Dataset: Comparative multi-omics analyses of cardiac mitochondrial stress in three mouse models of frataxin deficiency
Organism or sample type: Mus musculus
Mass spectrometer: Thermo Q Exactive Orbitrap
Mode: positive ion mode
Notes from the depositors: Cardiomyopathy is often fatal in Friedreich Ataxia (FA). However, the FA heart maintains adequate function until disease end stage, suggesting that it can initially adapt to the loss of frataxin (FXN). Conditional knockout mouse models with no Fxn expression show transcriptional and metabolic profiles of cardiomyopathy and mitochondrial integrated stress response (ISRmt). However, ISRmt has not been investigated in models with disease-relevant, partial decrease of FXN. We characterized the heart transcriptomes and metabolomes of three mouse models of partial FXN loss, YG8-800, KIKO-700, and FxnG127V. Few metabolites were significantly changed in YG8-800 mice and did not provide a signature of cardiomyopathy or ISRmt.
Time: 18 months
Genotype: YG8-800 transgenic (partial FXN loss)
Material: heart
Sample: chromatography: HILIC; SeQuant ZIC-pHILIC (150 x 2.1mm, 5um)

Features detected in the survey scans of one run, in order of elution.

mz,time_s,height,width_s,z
189.123,367,6.9e4,21,-
555.092,367,6.3e4,9,1
114.055,367,4.5e4,22,-
267.058,367,3.7e4,8,-
236.072,367,3.4e4,15,-
431.052,367,3.4e4,17,-
368.093,367,3.3e4,11,-
116.107,369,2.8e5,18,1
70.065,369,9.0e4,6,-
235.080,369,6.7e4,22,-
146.154,369,3.6e4,15,-
349.061,369,3.6e4,13,-
167.126,369,2.9e4,31,-
189.073,370,5.7e4,11,-
229.061,370,4.8e4,15,-
207.078,370,3.9e4,21,-
346.999,370,3.8e4,17,-
327.015,370,3.6e4,10,-
446.285,370,3.5e4,8,-
72.080,371,1.4e5,6,-
263.136,371,7.3e4,10,-
136.021,371,5.0e4,79,-
143.118,371,4.9e4,16,-
125.083,371,4.5e4,5,-
175.045,371,3.9e4,9,-
106.046,371,2.9e4,37,-
402.212,372,1.8e5,11,1
229.176,372,1.4e5,14,-
199.001,372,8.9e4,92,-
219.071,372,6.0e4,10,-
134.060,372,4.5e4,11,-
242.151,372,4.4e4,18,-
155.118,372,4.1e4,27,-
167.081,372,3.0e4,61,-
318.191,374,3.0e5,14,1
142.086,374,1.9e5,11,-
469.302,374,8.2e4,9,-
114.055,374,6.3e4,22,-
389.345,374,5.9e4,16,-
234.133,374,4.5e4,13,-
